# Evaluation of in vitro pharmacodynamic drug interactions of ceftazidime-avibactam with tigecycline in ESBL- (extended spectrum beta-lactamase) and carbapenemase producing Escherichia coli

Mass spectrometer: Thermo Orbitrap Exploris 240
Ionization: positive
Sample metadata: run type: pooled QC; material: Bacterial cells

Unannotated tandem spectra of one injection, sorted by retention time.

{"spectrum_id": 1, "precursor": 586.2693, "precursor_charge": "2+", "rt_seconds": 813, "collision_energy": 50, "m_z": [127.086, 164.205, 228.418, 302.994, 316.820, 408.164], "abundance": [9, 5, 100, 5, 5, 5]}

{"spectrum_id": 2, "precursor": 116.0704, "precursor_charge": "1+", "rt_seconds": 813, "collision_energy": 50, "m_z": [70.065, 116.070], "abundance": [100, 23]}

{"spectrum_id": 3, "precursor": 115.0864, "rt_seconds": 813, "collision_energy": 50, "m_z": [70.065, 115.087], "abundance": [100, 12]}

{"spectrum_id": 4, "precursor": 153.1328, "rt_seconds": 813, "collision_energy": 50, "m_z": [81.958, 82.911, 89.097, 136.106], "abundance": [5, 6, 100, 16]}

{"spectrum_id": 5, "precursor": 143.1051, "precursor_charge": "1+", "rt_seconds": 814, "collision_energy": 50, "m_z": [55.054, 70.065, 90.034, 126.092], "abundance": [45, 100, 32, 30]}

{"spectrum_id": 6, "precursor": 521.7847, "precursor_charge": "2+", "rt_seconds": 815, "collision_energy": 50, "m_z": [129.102, 178.887, 202.765, 224.870, 228.403, 228.438, 228.453, 304.130, 333.209, 457.761], "abundance": [100, 36, 31, 34, 83, 65, 42, 37, 32, 36]}

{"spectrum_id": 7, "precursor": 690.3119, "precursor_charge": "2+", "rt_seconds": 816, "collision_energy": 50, "m_z": [143.082, 171.077, 180.867, 187.108, 206.853, 228.415, 286.103, 357.177, 359.264, 448.199, 454.228, 499.684, 628.278, 756.332, 926.393, 1065.464, 1070.934, 1114.076, 1149.022], "abundance": [36, 42, 23, 100, 22, 79, 27, 31, 24, 38, 39, 23, 24, 33, 26, 22, 29, 26, 26]}

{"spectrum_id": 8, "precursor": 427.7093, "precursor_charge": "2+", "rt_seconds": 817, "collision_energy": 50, "m_z": [95.060, 105.725, 108.156, 112.087, 115.087, 127.086, 129.102, 130.086, 147.113, 155.045, 228.411, 244.167, 311.146, 411.213, 483.194, 583.258, 611.248], "abundance": [16, 13, 12, 12, 18, 15, 26, 13, 15, 42, 100, 14, 18, 27, 60, 16, 38]}

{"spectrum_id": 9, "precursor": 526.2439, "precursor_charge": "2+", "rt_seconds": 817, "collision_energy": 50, "m_z": [110.072, 125.167, 178.136, 189.088, 211.404, 223.156, 228.418, 241.250, 251.152, 451.571, 465.981, 594.231, 766.349], "abundance": [38, 14, 15, 22, 11, 27, 100, 14, 19, 12, 12, 12, 42]}

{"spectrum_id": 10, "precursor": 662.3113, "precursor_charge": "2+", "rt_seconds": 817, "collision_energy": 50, "m_z": [143.082, 155.125, 187.108, 228.398, 228.429], "abundance": [27, 23, 22, 35, 100]}

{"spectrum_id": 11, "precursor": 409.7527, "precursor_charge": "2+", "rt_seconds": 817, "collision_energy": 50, "m_z": [86.096, 124.897, 129.102, 181.121, 183.351, 203.102, 228.418, 355.605, 451.859, 651.839, 783.605], "abundance": [13, 9, 49, 9, 9, 18, 100, 10, 9, 10, 13]}

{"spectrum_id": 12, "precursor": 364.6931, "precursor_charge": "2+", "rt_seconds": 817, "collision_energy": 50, "m_z": [84.081, 86.060, 95.150, 95.272, 101.830, 134.294, 141.192, 153.830, 162.245, 228.402, 228.430, 232.299, 238.984, 246.365, 490.272], "abundance": [45, 100, 45, 37, 36, 31, 35, 32, 33, 78, 56, 37, 38, 35, 36]}

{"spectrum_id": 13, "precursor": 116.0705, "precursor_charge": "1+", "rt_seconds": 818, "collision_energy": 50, "m_z": [70.065, 116.070], "abundance": [100, 21]}

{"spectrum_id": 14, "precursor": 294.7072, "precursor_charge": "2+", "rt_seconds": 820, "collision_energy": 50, "m_z": [72.081, 84.081, 86.096, 128.269, 129.102, 142.122, 142.333, 228.404, 228.435, 307.909, 389.146, 398.766, 476.455], "abundance": [100, 82, 37, 7, 60, 8, 8, 26, 19, 7, 8, 8, 8]}

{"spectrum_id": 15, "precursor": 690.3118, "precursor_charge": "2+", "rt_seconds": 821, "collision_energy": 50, "m_z": [178.179, 187.108, 221.294, 228.418, 357.177, 454.236, 562.474, 611.933], "abundance": [13, 25, 12, 100, 15, 16, 13, 14]}

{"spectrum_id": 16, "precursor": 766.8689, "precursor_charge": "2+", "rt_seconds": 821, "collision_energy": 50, "m_z": [159.076, 186.125, 228.418, 435.026, 536.002, 738.345, 881.058, 1014.890, 1015.155, 1090.509, 1091.546, 1492.584], "abundance": [9, 8, 100, 7, 7, 9, 7, 9, 8, 23, 8, 8]}

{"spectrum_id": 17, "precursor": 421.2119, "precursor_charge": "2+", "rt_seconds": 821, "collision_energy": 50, "m_z": [136.464, 201.804, 203.104, 217.791, 228.418, 240.888, 441.357, 639.321], "abundance": [6, 6, 6, 6, 100, 6, 6, 10]}

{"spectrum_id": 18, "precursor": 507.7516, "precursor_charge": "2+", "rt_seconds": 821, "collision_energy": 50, "m_z": [129.995, 134.610, 148.758, 228.395, 228.425, 331.438, 557.283], "abundance": [15, 16, 16, 33, 100, 18, 21]}

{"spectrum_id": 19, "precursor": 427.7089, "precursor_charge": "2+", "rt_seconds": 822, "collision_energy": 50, "m_z": [104.909, 129.102, 155.045, 228.410, 228.440, 299.674, 311.146, 313.136, 483.193, 611.254], "abundance": [10, 14, 14, 100, 26, 12, 14, 14, 19, 23]}

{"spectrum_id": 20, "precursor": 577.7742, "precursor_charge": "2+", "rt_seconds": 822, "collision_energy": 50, "m_z": [129.102, 130.087, 133.059, 143.082, 147.113, 171.076, 196.300, 209.475, 228.400, 228.433, 242.112, 255.330, 287.442, 292.096, 454.103, 929.422], "abundance": [20, 13, 11, 19, 13, 13, 11, 11, 77, 100, 17, 12, 13, 12, 11, 16]}

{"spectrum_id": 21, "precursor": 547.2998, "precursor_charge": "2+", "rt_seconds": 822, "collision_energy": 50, "m_z": [127.087, 222.093, 228.418, 243.667, 266.693, 456.566, 547.295, 764.724], "abundance": [36, 20, 100, 18, 17, 20, 23, 23]}

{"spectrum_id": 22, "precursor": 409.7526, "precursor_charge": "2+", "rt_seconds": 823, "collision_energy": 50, "m_z": [86.097, 129.102, 203.103, 206.842, 222.268, 226.305, 228.410, 281.587, 332.989, 335.948, 489.334], "abundance": [15, 51, 17, 14, 14, 14, 100, 14, 20, 19, 20]}

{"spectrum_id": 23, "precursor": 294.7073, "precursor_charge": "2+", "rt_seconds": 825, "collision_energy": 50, "m_z": [72.081, 84.044, 84.081, 86.096, 129.102, 130.086, 147.113, 185.164, 228.404, 228.432, 230.150], "abundance": [100, 5, 72, 49, 63, 8, 5, 8, 5, 5, 5]}

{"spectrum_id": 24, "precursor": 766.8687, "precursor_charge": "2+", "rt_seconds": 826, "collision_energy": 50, "m_z": [159.074, 186.125, 228.418, 444.234, 1053.246, 1090.519, 1091.539], "abundance": [30, 53, 72, 28, 30, 100, 41]}

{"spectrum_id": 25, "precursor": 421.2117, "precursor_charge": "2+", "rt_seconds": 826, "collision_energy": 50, "m_z": [114.355, 116.624, 228.408, 578.053, 639.328], "abundance": [33, 31, 100, 33, 34]}

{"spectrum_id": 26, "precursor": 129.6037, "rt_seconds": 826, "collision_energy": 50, "m_z": [84.044, 84.081], "abundance": [5, 100]}

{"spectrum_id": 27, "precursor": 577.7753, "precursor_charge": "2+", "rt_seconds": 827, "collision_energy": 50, "m_z": [127.087, 128.609, 129.102, 131.532, 143.083, 167.154, 171.077, 215.667, 228.418, 256.531, 388.219, 869.279], "abundance": [25, 19, 20, 13, 15, 15, 32, 18, 100, 15, 20, 16]}

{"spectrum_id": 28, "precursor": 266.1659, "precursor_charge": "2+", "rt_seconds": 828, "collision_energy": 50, "m_z": [69.519, 70.065, 72.081, 80.174, 84.081, 86.097, 110.071, 112.087, 228.418, 249.134, 288.201, 290.146, 403.233], "abundance": [4, 17, 8, 4, 100, 5, 32, 7, 62, 8, 5, 10, 9]}

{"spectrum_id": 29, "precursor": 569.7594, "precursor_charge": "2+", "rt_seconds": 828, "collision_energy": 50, "m_z": [124.143, 187.107, 228.418], "abundance": [25, 30, 100]}

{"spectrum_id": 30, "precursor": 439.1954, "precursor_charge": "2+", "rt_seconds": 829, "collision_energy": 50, "m_z": [99.575, 100.425, 124.039, 129.103, 228.418, 263.779, 273.958, 673.332], "abundance": [11, 11, 83, 25, 100, 14, 12, 34]}

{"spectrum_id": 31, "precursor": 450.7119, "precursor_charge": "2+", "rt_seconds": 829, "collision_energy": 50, "m_z": [103.357, 112.087, 141.288, 187.108, 189.430, 216.535, 228.363, 228.418, 263.414, 330.842, 686.312, 714.318], "abundance": [21, 24, 18, 41, 22, 19, 20, 100, 20, 24, 30, 38]}

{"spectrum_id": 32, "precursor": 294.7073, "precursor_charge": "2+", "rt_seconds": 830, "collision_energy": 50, "m_z": [69.070, 72.081, 84.044, 84.081, 86.096, 129.102, 130.086, 147.112, 185.165, 228.424, 230.150, 275.210, 376.256], "abundance": [7, 100, 5, 65, 51, 64, 7, 8, 8, 11, 4, 5, 5]}

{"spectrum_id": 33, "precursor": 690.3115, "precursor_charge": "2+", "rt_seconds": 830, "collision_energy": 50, "m_z": [171.077, 187.108, 228.405, 228.437, 357.177, 382.664, 454.229], "abundance": [29, 72, 100, 39, 29, 21, 30]}

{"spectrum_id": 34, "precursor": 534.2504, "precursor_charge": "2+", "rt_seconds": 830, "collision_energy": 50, "m_z": [119.292, 127.087, 140.954, 148.156, 228.419, 228.442, 310.822, 320.510, 359.692, 373.875, 468.005, 481.255], "abundance": [17, 19, 15, 15, 100, 26, 17, 18, 21, 16, 17, 25]}

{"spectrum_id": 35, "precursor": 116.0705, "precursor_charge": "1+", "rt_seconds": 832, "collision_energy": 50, "m_z": [70.065, 116.070], "abundance": [100, 23]}

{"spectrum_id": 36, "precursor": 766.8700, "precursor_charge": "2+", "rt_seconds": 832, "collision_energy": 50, "m_z": [228.418, 299.662, 380.918, 1231.669], "abundance": [100, 11, 12, 11]}

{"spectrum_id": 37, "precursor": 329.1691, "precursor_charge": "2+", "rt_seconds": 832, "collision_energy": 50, "m_z": [70.065, 72.831, 83.983, 84.044, 84.081, 112.571, 129.103, 188.579, 228.398, 228.429, 537.642], "abundance": [36, 16, 17, 100, 47, 17, 32, 15, 23, 92, 17]}

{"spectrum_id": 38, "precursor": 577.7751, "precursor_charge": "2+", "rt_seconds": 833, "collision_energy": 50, "m_z": [126.172, 127.087, 129.102, 142.751, 143.082, 171.077, 224.231, 228.399, 228.432, 877.705], "abundance": [12, 13, 14, 12, 16, 24, 10, 64, 100, 13]}

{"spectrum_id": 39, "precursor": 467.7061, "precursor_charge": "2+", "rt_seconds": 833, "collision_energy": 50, "m_z": [101.818, 112.088, 113.071, 121.925, 124.039, 143.081, 228.425, 503.352, 730.348], "abundance": [13, 15, 22, 15, 100, 14, 84, 17, 40]}

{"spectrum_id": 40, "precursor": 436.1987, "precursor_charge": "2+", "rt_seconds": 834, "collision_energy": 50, "m_z": [94.403, 105.922, 112.087, 173.130, 176.737, 187.108, 228.417, 266.198, 486.097, 685.292], "abundance": [15, 12, 16, 15, 12, 32, 100, 14, 14, 28]}
